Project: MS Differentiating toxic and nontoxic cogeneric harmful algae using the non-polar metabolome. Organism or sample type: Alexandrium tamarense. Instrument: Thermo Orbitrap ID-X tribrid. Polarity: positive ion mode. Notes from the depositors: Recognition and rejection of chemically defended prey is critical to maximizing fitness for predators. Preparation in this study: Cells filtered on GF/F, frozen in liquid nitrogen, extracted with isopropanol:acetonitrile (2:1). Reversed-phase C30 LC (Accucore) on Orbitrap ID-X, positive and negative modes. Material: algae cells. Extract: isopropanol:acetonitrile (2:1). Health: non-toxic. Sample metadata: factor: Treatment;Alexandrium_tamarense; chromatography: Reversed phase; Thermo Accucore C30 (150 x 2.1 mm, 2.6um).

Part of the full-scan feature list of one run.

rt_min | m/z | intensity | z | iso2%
7.35 | 885.637 | 3.4e5 | 1 | -
7.36 | 934.786 | 2.8e6 | 1 | 22
7.36 | 770.666 | 1.9e6 | 1 | 14
7.36 | 892.739 | 1.1e6 | 1 | -
7.36 | 876.708 | 9.7e5 | 1 | 17
7.36 | 1017.774 | 8.6e5 | - | -
7.36 | 715.545 | 4.3e5 | 1 | -
7.37 | 1510.153 | 6.9e5 | 1 | 55
7.38 | 942.755 | 7.7e5 | 1 | -
7.38 | 1473.184 | 7.0e5 | 1 | 40
7.38 | 1447.167 | 5.2e5 | 1 | -
7.38 | 301.141 | 2.8e5 | - | -
7.39 | 872.770 | 2.3e6 | 1 | 20
7.39 | 816.708 | 1.4e6 | 1 | 19
7.39 | 1066.786 | 7.6e5 | 1 | -
7.39 | 819.648 | 4.3e5 | 1 | -
7.39 | 809.606 | 3.8e5 | 1 | -
7.39 | 550.417 | 3.0e5 | 1 | -
7.39 | 1617.309 | 3.1e5 | - | -
7.39 | 844.739 | 2.9e5 | 1 | -
7.39 | 1454.999 | 2.8e5 | 1 | 44
7.40 | 978.755 | 5.9e5 | 1 | -
7.40 | 862.750 | 5.7e5 | 1 | -
7.40 | 861.637 | 4.3e5 | 1 | -
7.40 | 1666.321 | 3.7e5 | 1 | -
7.41 | 868.739 | 2.5e6 | 1 | 18
7.41 | 1718.353 | 7.6e5 | 1 | 69
7.41 | 1537.172 | 3.9e5 | 1 | -
7.41 | 1662.369 | 2.9e5 | 1 | -
7.42 | 1042.786 | 1.5e6 | 1 | 31
7.42 | 911.653 | 1.0e6 | 1 | -
7.42 | 1713.397 | 9.2e5 | 1 | 70
7.42 | 1644.124 | 7.8e5 | 1 | 59
7.42 | 896.770 | 5.3e5 | 1 | -
7.43 | 1763.413 | 1.5e6 | 1 | 92
7.43 | 867.718 | 1.5e6 | 1 | 11
7.43 | 946.786 | 1.2e6 | 1 | -
7.43 | 932.771 | 8.7e5 | 1 | -
7.43 | 776.677 | 5.1e5 | 1 | -
7.43 | 1216.386 | 4.4e5 | 1 | 88
7.43 | 1793.372 | 4.2e5 | 1 | -
7.43 | 712.645 | 4.1e5 | - | -
7.43 | 905.741 | 3.4e5 | - | -
7.43 | 545.457 | 3.0e5 | - | -
7.44 | 1377.383 | 1.4e6 | 1 | 102
7.44 | 1813.429 | 1.2e6 | 1 | 83
7.44 | 1768.369 | 1.2e6 | 1 | 68
7.44 | 852.708 | 1.0e6 | 1 | 25
7.44 | 1818.384 | 6.7e5 | 1 | 58
7.44 | 961.668 | 6.1e5 | 1 | 50
7.44 | 1737.397 | 5.2e5 | 1 | 100
7.44 | 1787.413 | 5.1e5 | 1 | -
7.44 | 964.670 | 4.1e5 | - | -
7.44 | 1863.445 | 3.4e5 | 1 | -
7.44 | 1391.399 | 3.4e5 | 1 | -
7.44 | 1432.142 | 3.4e5 | - | -
7.44 | 882.755 | 3.4e5 | - | -
7.44 | 1507.158 | 3.0e5 | 1 | -
7.44 | 1420.450 | 3.0e5 | - | -
7.45 | 984.802 | 2.6e6 | 1 | 20
7.45 | 998.817 | 1.7e6 | 1 | 29
7.45 | 1036.833 | 6.8e5 | 1 | 37
7.45 | 1421.451 | 4.2e5 | 1 | 89
7.45 | 1838.433 | 3.7e5 | 1 | -
7.45 | 1869.403 | 3.1e5 | - | -
7.45 | 1457.142 | 2.9e5 | 1 | -
7.46 | 902.723 | 2.0e6 | 1 | -
7.46 | 919.679 | 1.9e6 | 1 | -
7.46 | 826.692 | 9.7e5 | 1 | 25
7.46 | 1487.200 | 7.9e5 | 1 | 46
7.46 | 972.802 | 7.3e5 | 1 | -
7.46 | 893.663 | 6.3e5 | 1 | -
7.46 | 971.710 | 5.8e5 | 1 | 37
7.46 | 929.743 | 5.7e5 | - | -
7.46 | 173.449 | 5.3e5 | - | -
7.46 | 1551.015 | 4.7e5 | - | -
7.46 | 1050.849 | 4.6e5 | 1 | 42
7.46 | 996.802 | 4.5e5 | 1 | -
7.47 | 958.786 | 7.9e5 | 1 | -
7.47 | 1571.993 | 5.7e5 | 1 | 61
7.47 | 982.786 | 3.8e5 | 1 | -
7.48 | 1018.786 | 1.7e6 | 1 | -
7.48 | 902.652 | 7.2e5 | 1 | -
7.49 | 815.547 | 2.4e6 | 1 | 13
7.49 | 1544.093 | 1.7e6 | 1 | 64
7.49 | 1068.802 | 1.6e6 | 1 | 23
7.49 | 1026.849 | 1.2e6 | 1 | -
7.49 | 1430.999 | 1.1e6 | 1 | 43
7.49 | 1570.109 | 1.1e6 | 1 | 43
7.49 | 1409.939 | 8.5e5 | 1 | 54
7.49 | 1449.173 | 8.0e5 | 1 | 61
7.49 | 884.771 | 7.0e5 | - | -
7.49 | 916.668 | 5.6e5 | 1 | -
7.49 | 1431.921 | 3.9e5 | 1 | -
7.50 | 947.710 | 1.8e6 | 1 | 30
7.50 | 1012.833 | 1.5e6 | 1 | 43
7.50 | 1062.849 | 1.4e6 | 1 | 25
7.50 | 1076.864 | 9.5e5 | 1 | 39
7.50 | 970.786 | 6.6e5 | 1 | -
7.50 | 738.661 | 5.9e5 | 1 | -
7.50 | 940.797 | 4.9e5 | - | -
7.50 | 997.726 | 2.1e6 | 1 | 38
7.50 | 1107.842 | 3.4e5 | - | -
7.51 | 734.587 | 2.5e6 | 1 | 20
7.51 | 717.561 | 1.1e6 | 1 | 14
7.51 | 764.677 | 8.1e5 | 1 | -
7.51 | 413.266 | 7.3e5 | - | -
7.52 | 1591.175 | 6.5e5 | 1 | 44
7.52 | 923.854 | 4.6e5 | 1 | -
7.52 | 1407.126 | 3.6e5 | 1 | 58
7.53 | 897.695 | 1.1e6 | 1 | 25
7.53 | 976.833 | 7.6e5 | - | -
7.53 | 836.749 | 6.5e5 | 1 | -
7.53 | 887.653 | 6.3e5 | 1 | -
7.53 | 937.870 | 4.6e5 | 1 | -
7.53 | 923.789 | 3.8e5 | - | -
7.53 | 908.771 | 3.2e5 | - | -
7.54 | 878.723 | 2.7e6 | 1 | -
7.54 | 963.821 | 7.6e5 | 1 | -
7.54 | 937.668 | 5.7e5 | 1 | 56
7.54 | 1765.429 | 3.8e5 | 1 | 108
7.54 | 909.774 | 3.0e5 | - | -
7.55 | 928.739 | 1.7e6 | 1 | 20
7.55 | 1470.077 | 1.3e6 | 1 | 55
7.55 | 945.774 | 1.1e6 | - | -
7.55 | 1444.062 | 9.3e5 | 1 | 55
7.55 | 1715.412 | 3.6e5 | 1 | -
7.55 | 895.748 | 3.5e5 | - | -
7.55 | 1658.161 | 3.4e5 | 1 | 66
7.55 | 361.222 | 3.4e5 | - | -
7.56 | 1451.402 | 1.3e6 | 1 | 109
7.56 | 864.766 | 5.4e5 | 1 | -
7.56 | 1644.336 | 5.0e5 | - | -
7.56 | 1290.406 | 4.4e5 | 1 | 86
7.56 | 980.770 | 3.8e5 | 1 | -
7.56 | 821.660 | 3.5e5 | - | -
7.57 | 904.739 | 1.2e6 | 1 | -
7.57 | 1689.397 | 7.8e5 | 1 | 80
7.57 | 1094.817 | 7.4e5 | 1 | 59
7.57 | 1694.352 | 5.4e5 | 1 | 71
7.57 | 1501.216 | 4.6e5 | 1 | 78
7.57 | 900.796 | 3.9e5 | - | -
7.57 | 1465.418 | 3.2e5 | 1 | -
7.57 | 1568.991 | 3.0e5 | 3 | -
7.58 | 1563.350 | 1.3e6 | 1 | 58
7.58 | 811.622 | 7.0e5 | 1 | -
7.58 | 832.739 | 5.9e5 | 1 | -
7.58 | 863.635 | 5.4e5 | 1 | -
7.58 | 545.456 | 5.2e5 | - | -
7.58 | 495.441 | 3.7e5 | - | -
7.58 | 1569.994 | 3.6e5 | 3 | -
7.58 | 848.734 | 3.6e5 | 1 | -
7.58 | 1475.200 | 2.9e5 | - | -
7.59 | 884.770 | 2.5e6 | 1 | 18
7.59 | 1568.306 | 1.2e6 | 1 | 65
7.59 | 1613.366 | 1.1e6 | 1 | 71
7.59 | 1587.351 | 6.1e5 | 1 | 74
7.59 | 173.448 | 5.9e5 | - | -
7.59 | 1592.306 | 4.3e5 | 1 | 61
7.60 | 819.648 | 2.0e6 | 1 | -
7.60 | 898.786 | 1.6e6 | 1 | -
7.60 | 846.755 | 1.1e6 | 1 | 14
7.60 | 1618.321 | 9.6e5 | 1 | 61
7.60 | 1663.382 | 4.8e5 | 1 | -
7.60 | 1645.340 | 4.3e5 | 1 | -
7.60 | 726.661 | 4.3e5 | 1 | -
7.60 | 1595.006 | 4.1e5 | 1 | 81
7.60 | 930.755 | 4.0e5 | - | -
7.60 | 1605.190 | 3.9e5 | 1 | 68
7.60 | 1668.337 | 3.7e5 | 1 | -
7.60 | 897.773 | 3.5e5 | - | -
7.60 | 1637.366 | 3.1e5 | 1 | -
7.61 | 868.739 | 1.7e6 | 1 | 27
7.61 | 802.692 | 8.7e5 | 1 | -
7.61 | 861.637 | 3.8e5 | 1 | -
7.61 | 882.755 | 3.6e5 | 1 | -
7.62 | 994.786 | 9.9e5 | 1 | -
7.62 | 954.755 | 7.3e5 | 1 | -
7.62 | 1433.152 | 6.1e5 | 1 | -
7.62 | 1558.130 | 4.5e5 | 1 | -
7.62 | 479.392 | 1.5e6 | - | -
7.62 | 1459.168 | 8.7e5 | 1 | 61
7.62 | 866.781 | 7.6e5 | 1 | -
7.62 | 1721.371 | 5.1e5 | - | -
7.62 | 823.823 | 4.5e5 | - | -
7.62 | 1665.393 | 4.1e5 | 1 | 82
7.63 | 871.758 | 1.2e6 | - | -
7.63 | 1672.176 | 4.9e5 | 1 | 68
7.63 | 736.718 | 3.6e5 | - | -
7.63 | 863.653 | 3.1e5 | 1 | -
7.63 | 1573.215 | 3.0e5 | 1 | 74
7.63 | 1747.387 | 2.8e5 | - | -
7.64 | 920.770 | 2.2e6 | 1 | -
7.64 | 970.787 | 6.1e5 | - | -
7.64 | 948.801 | 5.5e5 | 1 | -
7.64 | 1767.443 | 4.8e5 | 1 | -
7.64 | 837.839 | 3.2e5 | - | -
7.65 | 1012.833 | 2.1e6 | 1 | -
7.65 | 1026.848 | 1.5e6 | 1 | 35
7.65 | 1455.032 | 1.2e6 | 1 | 67
7.65 | 1515.231 | 7.6e5 | 1 | 64
7.65 | 971.789 | 6.8e5 | - | -
7.65 | 913.668 | 5.1e5 | 1 | -
7.65 | 1772.399 | 5.1e5 | 1 | -
7.65 | 1458.077 | 4.4e5 | 1 | 69
7.65 | 1020.802 | 4.2e5 | - | -
7.65 | 934.786 | 3.7e5 | 1 | -
7.65 | 480.396 | 2.9e5 | - | -
7.66 | 963.684 | 3.0e5 | 1 | -
7.67 | 1120.833 | 8.9e5 | 1 | 34
7.67 | 1484.093 | 5.0e5 | 1 | 63
7.67 | 1622.025 | 3.9e5 | 1 | -
7.67 | 1364.424 | 3.2e5 | - | -
7.68 | 772.649 | 2.1e6 | 1 | 12
7.68 | 1527.420 | 7.1e5 | 1 | 68
7.68 | 777.604 | 6.5e5 | 1 | -
7.68 | 1496.092 | 4.4e5 | 1 | -
7.68 | 1697.371 | 4.3e5 | 1 | -
7.68 | 778.692 | 3.7e5 | 1 | -
7.68 | 1569.489 | 3.3e5 | 1 | 58
7.68 | 1621.021 | 3.0e5 | 3 | -
7.69 | 448.327 | 5.9e5 | - | -
7.69 | 837.637 | 4.7e5 | - | -
7.69 | 1365.424 | 4.7e5 | 1 | 75
7.69 | 838.640 | 4.7e5 | - | -
7.69 | 1646.352 | 4.1e5 | 1 | 82
7.69 | 1610.024 | 3.6e5 | 1 | -
7.69 | 472.436 | 3.1e5 | - | -
7.69 | 1693.423 | 2.9e5 | - | -
7.70 | 844.739 | 2.5e6 | 1 | 21
7.70 | 1615.382 | 8.3e5 | 1 | 55
7.70 | 828.708 | 6.9e5 | 1 | -
7.70 | 1620.337 | 6.6e5 | 1 | 79
7.70 | 1525.421 | 6.1e5 | 1 | -
7.70 | 858.755 | 4.6e5 | - | -
7.70 | 1641.397 | 4.6e5 | - | -
7.71 | 1697.053 | 2.7e6 | 1 | 89
7.71 | 1667.413 | 9.0e5 | 1 | 54
7.71 | 1473.184 | 7.9e5 | 1 | 61
7.71 | 1722.384 | 6.9e5 | 1 | 99
7.71 | 1132.854 | 6.7e5 | 1 | -
7.71 | 1672.368 | 6.7e5 | 1 | 56
7.71 | 1433.015 | 6.1e5 | 1 | 49
7.71 | 1671.038 | 5.3e5 | 1 | 81
7.71 | 1546.109 | 4.8e5 | 1 | 54
7.71 | 1163.762 | 3.3e5 | - | -
7.72 | 1717.429 | 1.0e6 | 1 | -
7.72 | 1775.419 | 7.1e5 | 1 | -
7.72 | 939.684 | 7.1e5 | - | -
7.72 | 1743.445 | 5.3e5 | 1 | 68
7.72 | 890.781 | 5.0e5 | - | -
7.72 | 1748.398 | 3.0e5 | 1 | -
7.73 | 896.770 | 1.8e6 | 1 | -
7.73 | 173.448 | 7.5e5 | - | -
7.73 | 872.770 | 6.2e5 | 1 | -
7.73 | 992.701 | 5.4e5 | - | -
7.73 | 1767.444 | 4.9e5 | 1 | -
7.73 | 1793.459 | 3.4e5 | 1 | -
7.73 | 940.797 | 3.3e5 | - | -
7.73 | 1110.870 | 2.9e5 | - | -
7.73 | 1769.459 | 1.8e6 | 1 | 60
7.73 | 974.817 | 1.5e6 | 1 | -
7.73 | 804.708 | 1.4e6 | 1 | 16
7.73 | 997.794 | 1.3e6 | - | -
7.73 | 1824.430 | 8.8e5 | 1 | 108
7.73 | 960.802 | 7.4e5 | 1 | -
7.73 | 924.802 | 7.4e5 | 1 | -
7.73 | 949.726 | 6.6e5 | 1 | -
7.73 | 932.771 | 6.1e5 | - | -
7.73 | 573.488 | 5.2e5 | - | -
7.73 | 941.800 | 3.4e5 | - | -
7.73 | 1796.477 | 3.1e5 | - | -
7.74 | 824.770 | 2.0e6 | 1 | 22
7.74 | 1064.864 | 2.0e6 | 1 | 32
7.74 | 1014.849 | 1.8e6 | 1 | 30
7.74 | 1078.880 | 1.2e6 | 1 | 24
7.74 | 836.770 | 1.2e6 | 1 | -
7.74 | 1028.864 | 1.1e6 | 1 | 25
7.74 | 956.771 | 8.4e5 | - | -
7.74 | 907.759 | 6.6e5 | - | -
7.74 | 1774.413 | 5.8e5 | - | -
7.74 | 623.504 | 4.9e5 | - | -
7.74 | 973.805 | 4.1e5 | - | -
7.74 | 1146.849 | 3.5e5 | - | -
7.74 | 903.764 | 3.3e5 | - | -
7.74 | 495.441 | 2.9e5 | - | -
7.74 | 1681.059 | 2.9e5 | 1 | 110
7.75 | 999.741 | 1.1e6 | 1 | 44
7.75 | 173.449 | 1.0e6 | - | -
7.75 | 745.632 | 1.0e6 | 1 | -
7.75 | 1024.833 | 8.0e5 | 1 | -
7.75 | 959.781 | 5.6e5 | - | -
7.75 | 990.703 | 5.6e5 | 1 | -
7.75 | 1642.400 | 5.5e5 | - | -
7.75 | 850.786 | 5.3e5 | 1 | -
7.75 | 1160.885 | 5.1e5 | - | -
7.75 | 940.687 | 4.3e5 | - | -
7.75 | 1845.490 | 3.8e5 | 1 | -
7.75 | 1009.797 | 3.6e5 | - | -
7.75 | 983.790 | 3.6e5 | - | -
7.75 | 902.760 | 3.5e5 | - | -
7.76 | 1919.506 | 1.6e6 | 1 | 70
7.76 | 1435.158 | 1.3e6 | 1 | 47
7.76 | 1874.446 | 9.9e5 | 1 | 97
7.76 | 1896.509 | 8.9e5 | 1 | -
7.76 | 1946.525 | 7.4e5 | 1 | -
7.76 | 1022.817 | 6.2e5 | 1 | -
7.76 | 473.431 | 3.6e5 | - | -
7.76 | 1901.466 | 3.3e5 | - | -
7.77 | 854.724 | 1.1e6 | 1 | -
7.77 | 957.774 | 6.0e5 | - | -
7.77 | 1010.817 | 6.0e5 | 1 | -
7.77 | 1924.462 | 5.2e5 | 1 | 76
7.77 | 1041.713 | 5.1e5 | 1 | -
7.77 | 771.648 | 5.1e5 | - | -
7.77 | 743.677 | 3.6e5 | - | -
7.77 | 756.690 | 3.5e5 | - | -
7.78 | 916.739 | 2.8e6 | 1 | -
7.78 | 672.596 | 1.8e6 | 1 | -
7.78 | 880.739 | 7.9e5 | 1 | -
7.78 | 989.700 | 7.4e5 | - | -
7.78 | 1332.983 | 3.3e5 | - | -
7.79 | 1472.093 | 2.4e6 | 1 | 47
7.79 | 996.803 | 1.5e6 | - | -
7.79 | 1744.448 | 5.2e5 | - | -
7.79 | 1693.426 | 3.4e5 | 1 | -
7.79 | 986.817 | 3.1e5 | 1 | -
7.80 | 1597.022 | 2.0e6 | 1 | 63
7.80 | 1134.870 | 1.3e6 | 1 | -
7.80 | 1438.443 | 4.9e5 | 1 | 91
7.80 | 1698.382 | 4.0e5 | 1 | -
7.80 | 1604.437 | 3.4e5 | 1 | -
7.80 | 372.319 | 3.4e5 | - | -
7.80 | 1139.825 | 2.9e5 | 1 | -
7.81 | 1600.441 | 9.0e5 | 1 | 106
7.81 | 907.522 | 5.7e5 | 1 | -
7.81 | 1748.399 | 5.0e5 | 1 | 81
7.81 | 1644.507 | 4.2e5 | 1 | 54
7.81 | 813.637 | 3.8e5 | 1 | -
7.82 | 1572.429 | 2.8e6 | - | -
7.82 | 847.679 | 1.6e6 | 1 | 23
7.82 | 820.739 | 1.5e6 | 1 | 21
7.82 | 926.817 | 1.0e6 | - | -
7.82 | 493.408 | 8.9e5 | - | -
7.82 | 1599.440 | 4.4e5 | - | -
7.82 | 1161.889 | 4.0e5 | - | -
7.82 | 914.808 | 3.6e5 | - | -
7.83 | 537.441 | 7.6e5 | 1 | -
7.83 | 1090.880 | 3.3e5 | 1 | 40
7.84 | 413.266 | 1.0e6 | 1 | -
7.84 | 1025.757 | 6.5e5 | 1 | 33
7.84 | 1046.817 | 4.0e5 | 1 | -
7.84 | 301.141 | 3.7e5 | - | -
7.84 | 226.951 | 3.0e5 | - | -
7.85 | 922.777 | 1.7e6 | - | -
7.85 | 975.741 | 1.3e6 | 1 | 22
7.85 | 1586.161 | 1.3e6 | 1 | 60
7.85 | 925.726 | 1.1e6 | 1 | 24
7.85 | 1487.200 | 8.0e5 | 1 | 51
7.85 | 856.739 | 6.9e5 | 1 | 17
7.85 | 1005.867 | 5.4e5 | - | -
7.85 | 436.342 | 4.8e5 | - | -
7.85 | 885.673 | 4.5e5 | - | -
7.85 | 1461.184 | 4.1e5 | 1 | 55
7.85 | 866.781 | 3.7e5 | 1 | -
7.86 | 1148.864 | 1.5e6 | 1 | 33
7.86 | 906.755 | 1.1e6 | 1 | 22
7.86 | 1040.864 | 6.6e5 | 1 | -
7.86 | 1054.880 | 5.5e5 | - | -
7.86 | 830.724 | 5.3e5 | - | -
7.86 | 1642.247 | 3.6e5 | 1 | -
7.86 | 950.796 | 2.9e5 | - | -
7.87 | 849.694 | 2.5e6 | 1 | 20
7.87 | 684.650 | 5.1e5 | 1 | -
7.87 | 998.818 | 3.2e5 | 1 | -
7.87 | 951.800 | 2.8e5 | - | -
7.88 | 840.656 | 4.5e5 | - | -
7.89 | 1650.383 | 7.7e5 | 1 | 68
7.89 | 1072.833 | 6.6e5 | 1 | 38
7.89 | 900.800 | 5.3e5 | 1 | -
7.89 | 754.729 | 4.2e5 | - | -
7.89 | 892.669 | 3.5e5 | - | -
7.90 | 1624.368 | 2.4e6 | 1 | 77
7.90 | 900.713 | 1.7e6 | - | -
7.90 | 922.785 | 1.6e6 | 1 | -
7.90 | 847.748 | 1.2e6 | - | -
7.90 | 523.472 | 1.1e6 | - | -
7.90 | 860.771 | 8.1e5 | 1 | -
7.90 | 1136.884 | 7.8e5 | 1 | -
7.90 | 573.488 | 6.2e5 | - | -
7.90 | 801.697 | 5.4e5 | - | -
7.90 | 802.701 | 4.5e5 | - | -
7.90 | 951.821 | 4.2e5 | - | -
7.91 | 1645.427 | 2.2e6 | 1 | -
7.91 | 1700.399 | 1.2e6 | 1 | 85
7.91 | 173.449 | 1.1e6 | - | -
7.91 | 859.750 | 1.0e6 | 1 | -
7.91 | 1659.082 | 1.0e6 | 1 | 83
7.91 | 1643.413 | 9.8e5 | 1 | -
7.91 | 839.653 | 9.2e5 | - | -
